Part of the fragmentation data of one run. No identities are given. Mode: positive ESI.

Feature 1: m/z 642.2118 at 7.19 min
- ABUNDANT [>30%]: 283.2498, 640.4441
- LESS ABUNDANT [10-30%]: 237.0629, 255.2156, 284.2540, 284.9962, 299.0486, 311.2833, 355.0602, 357.0620, 640.5916
- LOW ABUNDANCE [<10%]: 238.0604, 359.0240, 587.5453

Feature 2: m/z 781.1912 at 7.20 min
- ABUNDANT [>30%]: 781.1909
- LOW ABUNDANCE [<10%]: 223.0460, 281.0364, 284.9966, 299.0489, 300.0496, 301.0468, 355.0608, 356.0612, 357.0590, 358.0594, 359.0200, 360.0193, 361.0168

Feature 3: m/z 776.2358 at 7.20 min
- ABUNDANT [>30%]: 223.0458, 299.0493, 355.0603, 356.0608, 359.0194
- LESS ABUNDANT [10-30%]: 225.0259, 281.0374, 284.9965, 300.0503, 341.0076, 357.0587, 360.0205, 371.0922, 429.0821

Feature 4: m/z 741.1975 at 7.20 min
- ABUNDANT [>30%]: 149.0205, 281.0374, 299.0487, 359.0189
- LESS ABUNDANT [10-30%]: 147.0407, 167.0331, 225.0254, 239.0782, 300.0497, 301.0473, 341.0084, 355.0607, 360.0203, 415.0285

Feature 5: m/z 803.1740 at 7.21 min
- ABUNDANT [>30%]: 359.0480, 467.0972, 468.0977, 541.1186, 542.1193, 543.1167
- LESS ABUNDANT [10-30%]: 285.0253, 360.0481, 469.0970, 544.1167
- LOW ABUNDANCE [<10%]: 136.9746, 211.0007, 361.0462, 615.1387

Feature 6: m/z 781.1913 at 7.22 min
- ABUNDANT [>30%]: 781.1906
- LOW ABUNDANCE [<10%]: 223.0458, 281.0371, 284.9965, 299.0496, 300.0505, 301.0482, 355.0601, 356.0614, 357.0584, 358.0582, 359.0198, 360.0191, 361.0177

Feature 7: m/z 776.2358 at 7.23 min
- ABUNDANT [>30%]: 223.0459, 299.0495, 355.0603, 356.0613, 359.0190
- LESS ABUNDANT [10-30%]: 225.0258, 281.0374, 284.9964, 300.0495, 341.0078, 357.0588, 360.0198, 371.0918, 429.0821

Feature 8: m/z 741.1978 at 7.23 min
- ABUNDANT [>30%]: 149.0203, 167.0325, 281.0379, 299.0492, 359.0192
- LESS ABUNDANT [10-30%]: 147.0408, 225.0255, 239.0783, 300.0505, 341.0075, 344.9660, 355.0595, 360.0196, 415.0292

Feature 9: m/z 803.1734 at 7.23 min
- ABUNDANT [>30%]: 359.0473, 467.0971, 468.0976, 541.1188, 542.1194, 543.1169
- LESS ABUNDANT [10-30%]: 285.0246, 360.0477, 469.0955, 544.1173
- LOW ABUNDANCE [<10%]: 136.9746, 361.0460, 470.0946, 615.1398

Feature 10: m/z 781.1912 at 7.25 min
- ABUNDANT [>30%]: 781.1907
- LOW ABUNDANCE [<10%]: 223.0459, 281.0370, 284.9965, 299.0496, 300.0503, 301.0472, 355.0605, 356.0611, 357.0585, 358.0591, 359.0189, 360.0193, 361.0182

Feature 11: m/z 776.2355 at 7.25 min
- ABUNDANT [>30%]: 299.0493, 355.0606, 356.0612, 359.0194
- LESS ABUNDANT [10-30%]: 223.0458, 225.0260, 281.0375, 284.9964, 300.0503, 341.0078, 357.0587, 360.0201, 371.0924, 429.0829

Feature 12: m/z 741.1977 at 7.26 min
- ABUNDANT [>30%]: 149.0201, 167.0329, 281.0374, 299.0493, 359.0189
- LESS ABUNDANT [10-30%]: 147.0409, 225.0252, 239.0784, 300.0499, 341.0080, 344.9660, 355.0605, 360.0199, 415.0297

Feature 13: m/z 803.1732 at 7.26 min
- ABUNDANT [>30%]: 359.0479, 467.0974, 468.0977, 541.1186, 542.1191, 543.1169
- LESS ABUNDANT [10-30%]: 285.0245, 360.0482, 469.0962, 544.1182
- LOW ABUNDANCE [<10%]: 136.9750, 361.0455, 470.0953, 615.1395

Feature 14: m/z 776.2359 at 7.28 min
- ABUNDANT [>30%]: 223.0461, 299.0496, 355.0607, 356.0615, 359.0197
- LESS ABUNDANT [10-30%]: 225.0265, 281.0376, 284.9968, 300.0499, 341.0078, 357.0588, 360.0203, 371.0925, 429.0820

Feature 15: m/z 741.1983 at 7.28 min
- ABUNDANT [>30%]: 149.0202, 281.0373, 299.0493, 359.0188
- LESS ABUNDANT [10-30%]: 147.0410, 167.0329, 225.0252, 239.0782, 300.0501, 341.0074, 344.9667, 355.0601, 360.0195, 415.0296

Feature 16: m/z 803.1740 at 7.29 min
- ABUNDANT [>30%]: 359.0475, 467.0977, 468.0973, 541.1183, 542.1194, 543.1168
- LESS ABUNDANT [10-30%]: 285.0248, 360.0482, 469.0953, 544.1160
- LOW ABUNDANCE [<10%]: 136.9748, 361.0445, 470.0968, 615.1393

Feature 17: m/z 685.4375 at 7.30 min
- ABUNDANT [>30%]: 685.4373

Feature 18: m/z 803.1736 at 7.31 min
- ABUNDANT [>30%]: 359.0476, 467.0968, 468.0973, 541.1179, 542.1195, 543.1171
- LESS ABUNDANT [10-30%]: 285.0248, 360.0479, 469.0959, 544.1183
- LOW ABUNDANCE [<10%]: 136.9746, 211.0002, 361.0459, 615.1390

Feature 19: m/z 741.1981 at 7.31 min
- ABUNDANT [>30%]: 239.0793, 281.0379, 299.0495, 359.0196
- LESS ABUNDANT [10-30%]: 147.0406, 149.0199, 167.0332, 221.0669, 225.0256, 300.0503, 341.0077, 344.9677, 355.0605, 415.0304

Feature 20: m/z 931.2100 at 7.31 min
- ABUNDANT [>30%]: 931.2092
- LOW ABUNDANCE [<10%]: 175.0106, 223.0457, 299.0533, 300.0507, 355.0599, 356.0615, 357.0594, 359.0207, 359.0467, 781.1915, 782.1899, 783.1876, 784.1883

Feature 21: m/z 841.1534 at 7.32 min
- ABUNDANT [>30%]: 781.1880, 841.1577
- LESS ABUNDANT [10-30%]: 782.1913, 783.1901, 784.1914
- LOW ABUNDANCE [<10%]: 149.0196, 283.0388, 357.0617, 417.0275, 475.9874, 565.0736, 785.1909, 786.1937, 838.6082

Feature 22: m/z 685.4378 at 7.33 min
- ABUNDANT [>30%]: 685.4368

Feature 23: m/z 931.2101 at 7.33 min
- ABUNDANT [>30%]: 931.2097
- LOW ABUNDANCE [<10%]: 223.0482, 224.0469, 299.0517, 300.0497, 355.0581, 356.0606, 357.0560, 359.0210, 361.0157, 430.0871, 781.1758, 782.1938, 929.2438

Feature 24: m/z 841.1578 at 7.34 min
- ABUNDANT [>30%]: 841.1583
- LOW ABUNDANCE [<10%]: 356.0608, 476.9937, 781.1865, 782.1981, 783.1819, 784.1970, 838.4521

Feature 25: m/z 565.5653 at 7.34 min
- ABUNDANT [>30%]: 282.2653, 310.2991
- LESS ABUNDANT [10-30%]: 281.2829, 283.2698, 299.2922, 309.3139, 311.3000, 327.3261
- LOW ABUNDANCE [<10%]: 90.9447, 284.2791, 295.1403, 312.3100, 328.3279, 563.4155

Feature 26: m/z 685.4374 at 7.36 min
- ABUNDANT [>30%]: 685.4371

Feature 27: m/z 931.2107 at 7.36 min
- ABUNDANT [>30%]: 931.2106
- LOW ABUNDANCE [<10%]: 223.0462, 285.0010, 299.0516, 355.0630, 356.0591, 357.0594, 359.0182, 371.0935, 374.0853, 429.0812, 430.0820, 431.0773, 929.2407

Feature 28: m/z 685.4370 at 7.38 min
- ABUNDANT [>30%]: 685.4370
- LOW ABUNDANCE [<10%]: 355.0617

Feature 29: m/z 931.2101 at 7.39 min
- ABUNDANT [>30%]: 931.2107
- LOW ABUNDANCE [<10%]: 300.0482, 301.0464, 341.0028, 355.0610, 356.0610, 357.0593, 358.0538, 430.0851, 913.1959, 929.2499

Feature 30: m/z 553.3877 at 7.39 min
- ABUNDANT [>30%]: 313.1691, 550.6268, 551.6284
- LESS ABUNDANT [10-30%]: 553.3858
- LOW ABUNDANCE [<10%]: 298.3347, 314.1715, 315.1689, 551.3542

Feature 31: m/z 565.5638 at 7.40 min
- ABUNDANT [>30%]: 282.2659, 310.2987
- LESS ABUNDANT [10-30%]: 281.2813, 283.2663, 299.2935, 309.3167, 311.3017, 327.3288
- LOW ABUNDANCE [<10%]: 226.9391, 284.2817, 300.2978, 312.3097, 328.3300, 565.5607

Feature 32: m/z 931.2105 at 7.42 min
- ABUNDANT [>30%]: 931.2101
- LESS ABUNDANT [10-30%]: 929.2595
- LOW ABUNDANCE [<10%]: 299.0572, 356.0591, 685.4296

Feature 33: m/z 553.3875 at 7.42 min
- ABUNDANT [>30%]: 313.1686, 550.6267, 551.6308
- LESS ABUNDANT [10-30%]: 553.3862
- LOW ABUNDANCE [<10%]: 298.3348, 314.1728, 551.3585

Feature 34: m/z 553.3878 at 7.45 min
- ABUNDANT [>30%]: 550.6277, 551.6309
- LESS ABUNDANT [10-30%]: 313.1674
- LOW ABUNDANCE [<10%]: 298.3345, 314.1753, 551.3509, 553.3831

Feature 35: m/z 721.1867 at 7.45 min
- ABUNDANT [>30%]: 685.4372, 721.1848
- LESS ABUNDANT [10-30%]: 357.0589
- LOW ABUNDANCE [<10%]: 237.0655, 238.0629, 239.0631, 286.9939, 300.0499, 301.0469, 355.0584, 356.0631, 359.0180, 361.0197, 686.4419

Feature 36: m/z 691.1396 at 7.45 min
- ABUNDANT [>30%]: 691.1387
- LOW ABUNDANCE [<10%]: 223.0459, 224.0444, 225.0361, 226.9354, 227.0266, 299.0486, 301.0471, 311.2822, 355.0609, 357.0571, 687.4423, 688.4465, 689.4520

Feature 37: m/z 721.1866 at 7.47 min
- ABUNDANT [>30%]: 721.1864
- LESS ABUNDANT [10-30%]: 685.4370
- LOW ABUNDANCE [<10%]: 237.0618, 238.0625, 239.0626, 284.9965, 299.0501, 355.0612, 356.0611, 357.0588, 359.0215, 360.0184, 361.0159, 431.0738

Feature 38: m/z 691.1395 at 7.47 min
- ABUNDANT [>30%]: 691.1404
- LOW ABUNDANCE [<10%]: 223.0447, 225.0275, 299.0525, 300.0508, 301.0488, 311.2848, 355.0603, 356.0594, 357.0588, 687.4409, 688.4500, 689.4312, 689.5215

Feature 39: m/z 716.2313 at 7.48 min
- ABUNDANT [>30%]: 237.0626, 299.0499, 355.0598, 356.0609, 359.0189, 429.0822
- LESS ABUNDANT [10-30%]: 223.0455, 225.0257, 238.0642, 284.9972, 341.0054, 357.0587, 360.0202, 371.0924

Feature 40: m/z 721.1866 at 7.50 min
- ABUNDANT [>30%]: 721.1872
- LESS ABUNDANT [10-30%]: 237.0625, 357.0580, 685.4359
- LOW ABUNDANCE [<10%]: 238.0646, 239.0598, 284.9947, 299.0502, 301.0466, 355.0596, 356.0600, 358.0555, 360.0203, 361.0197

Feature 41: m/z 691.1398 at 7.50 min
- ABUNDANT [>30%]: 691.1384
- LOW ABUNDANCE [<10%]: 223.0439, 225.0367, 281.0392, 299.0530, 301.0453, 311.2817, 355.0608, 356.0605, 357.0568, 687.4487, 688.4453, 689.5113, 689.5889

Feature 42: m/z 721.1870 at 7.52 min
- ABUNDANT [>30%]: 721.1859
- LESS ABUNDANT [10-30%]: 237.0622, 357.0601, 685.4379
- LOW ABUNDANCE [<10%]: 223.0447, 238.0622, 239.0595, 284.9966, 299.0483, 355.0609, 356.0616, 359.0177, 361.0171, 431.0802

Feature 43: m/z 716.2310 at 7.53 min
- ABUNDANT [>30%]: 237.0627, 299.0500, 355.0610, 356.0605, 359.0196, 429.0825
- LESS ABUNDANT [10-30%]: 223.0454, 225.0247, 238.0639, 284.9963, 341.0087, 357.0580, 360.0211, 371.0908

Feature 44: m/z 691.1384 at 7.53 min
- ABUNDANT [>30%]: 691.1392
- LESS ABUNDANT [10-30%]: 311.2798, 687.4445, 688.4374
- LOW ABUNDANCE [<10%]: 226.9344, 357.0536, 689.5022, 689.5806

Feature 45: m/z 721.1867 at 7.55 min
- ABUNDANT [>30%]: 685.4371, 721.1865
- LESS ABUNDANT [10-30%]: 237.0623, 355.0613, 356.0616, 357.0605, 361.0188
- LOW ABUNDANCE [<10%]: 238.0634, 239.0593, 284.9948, 286.9944, 301.0453, 359.0190, 431.0821

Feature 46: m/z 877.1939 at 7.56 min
- ABUNDANT [>30%]: 359.0475, 467.0971, 541.1187, 542.1191, 543.1173
- LESS ABUNDANT [10-30%]: 433.0697, 434.0679, 468.0989, 544.1160, 615.1387
- LOW ABUNDANCE [<10%]: 360.0481, 361.0457, 469.0968, 616.1396

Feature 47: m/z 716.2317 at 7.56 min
- ABUNDANT [>30%]: 237.0630, 284.9979, 299.0511, 355.0605, 356.0598, 359.0173
- LESS ABUNDANT [10-30%]: 238.0643, 281.0374, 285.9969, 341.0083, 357.0565, 360.0233, 371.0908, 429.0813

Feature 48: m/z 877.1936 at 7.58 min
- ABUNDANT [>30%]: 359.0472, 433.0700, 467.0972, 541.1183, 542.1195, 543.1171
- LESS ABUNDANT [10-30%]: 434.0709, 468.0982, 615.1384
- LOW ABUNDANCE [<10%]: 360.0469, 435.0688, 469.0962, 544.1164, 616.1385

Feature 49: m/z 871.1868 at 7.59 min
- ABUNDANT [>30%]: 467.0967, 541.1193
- LESS ABUNDANT [10-30%]: 359.0464, 433.0712, 542.1172, 615.1396, 871.1896
- LOW ABUNDANCE [<10%]: 211.0031, 468.0947

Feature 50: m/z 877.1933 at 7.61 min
- ABUNDANT [>30%]: 359.0470, 467.0971, 541.1184, 542.1185, 543.1172
- LESS ABUNDANT [10-30%]: 433.0696, 434.0702, 468.0974, 544.1172, 615.1392
- LOW ABUNDANCE [<10%]: 360.0481, 435.0671, 469.0951, 616.1399

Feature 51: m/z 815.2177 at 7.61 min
- ABUNDANT [>30%]: 239.0780, 299.0486, 355.0598, 356.0614, 359.0192
- LESS ABUNDANT [10-30%]: 149.0204, 221.0661, 225.0237, 281.0370, 284.9957, 300.0493, 344.9658, 357.0580, 415.0282

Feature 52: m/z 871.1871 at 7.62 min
- ABUNDANT [>30%]: 467.0969, 541.1180
- LESS ABUNDANT [10-30%]: 359.0469, 433.0704, 871.1877
- LOW ABUNDANCE [<10%]: 211.0010, 285.0258, 542.1210, 615.1390

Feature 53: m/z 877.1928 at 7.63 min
- ABUNDANT [>30%]: 359.0475, 467.0974, 541.1183, 542.1190, 543.1174
- LESS ABUNDANT [10-30%]: 433.0692, 434.0703, 468.0977, 544.1178, 615.1401
- LOW ABUNDANCE [<10%]: 360.0479, 435.0682, 469.0958, 616.1397

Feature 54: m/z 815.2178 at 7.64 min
- ABUNDANT [>30%]: 239.0787, 299.0500, 355.0598, 356.0602
- LESS ABUNDANT [10-30%]: 149.0200, 167.0321, 221.0661, 225.0246, 281.0379, 284.9966, 300.0495, 357.0582, 359.0186, 415.0291

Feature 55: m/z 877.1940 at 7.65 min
- ABUNDANT [>30%]: 467.0974, 541.1185, 542.1190, 543.1177
- LESS ABUNDANT [10-30%]: 359.0474, 433.0701, 468.0984, 544.1174, 615.1380
- LOW ABUNDANCE [<10%]: 360.0488, 434.0717, 435.0676, 469.0962, 616.1399

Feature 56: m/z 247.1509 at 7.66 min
- ABUNDANT [>30%]: 124.0596
- LESS ABUNDANT [10-30%]: 107.0307, 148.0627
- LOW ABUNDANCE [<10%]: 83.0284, 125.0636, 165.0905

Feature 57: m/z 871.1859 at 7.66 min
- ABUNDANT [>30%]: 467.0970, 541.1177
- LESS ABUNDANT [10-30%]: 359.0464, 433.0693, 615.1357
- LOW ABUNDANCE [<10%]: 211.0009, 542.1192, 871.1880

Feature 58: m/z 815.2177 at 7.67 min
- ABUNDANT [>30%]: 239.0783, 284.9966, 299.0482, 355.0603, 356.0600
- LESS ABUNDANT [10-30%]: 149.0201, 167.0325, 221.0672, 225.0257, 281.0385, 300.0496, 357.0582, 359.0204, 415.0314

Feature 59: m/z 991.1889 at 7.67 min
- ABUNDANT [>30%]: 855.2119, 856.2117, 857.2103
- LESS ABUNDANT [10-30%]: 858.2119, 859.2101
- LOW ABUNDANCE [<10%]: 359.0469, 433.0685, 467.0933, 541.1196, 542.1185, 543.1183, 860.2081, 991.1741

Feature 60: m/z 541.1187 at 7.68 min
- ABUNDANT [>30%]: 541.1183
- LOW ABUNDANCE [<10%]: 149.0204, 167.0330, 169.0301, 239.0795, 256.2492, 281.0346, 282.0343, 283.2504, 284.2845, 299.0500, 300.0519, 301.0466, 311.2800

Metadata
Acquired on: impact HD
Run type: pooled QC
Title: Human Skin Microbiome Isolates
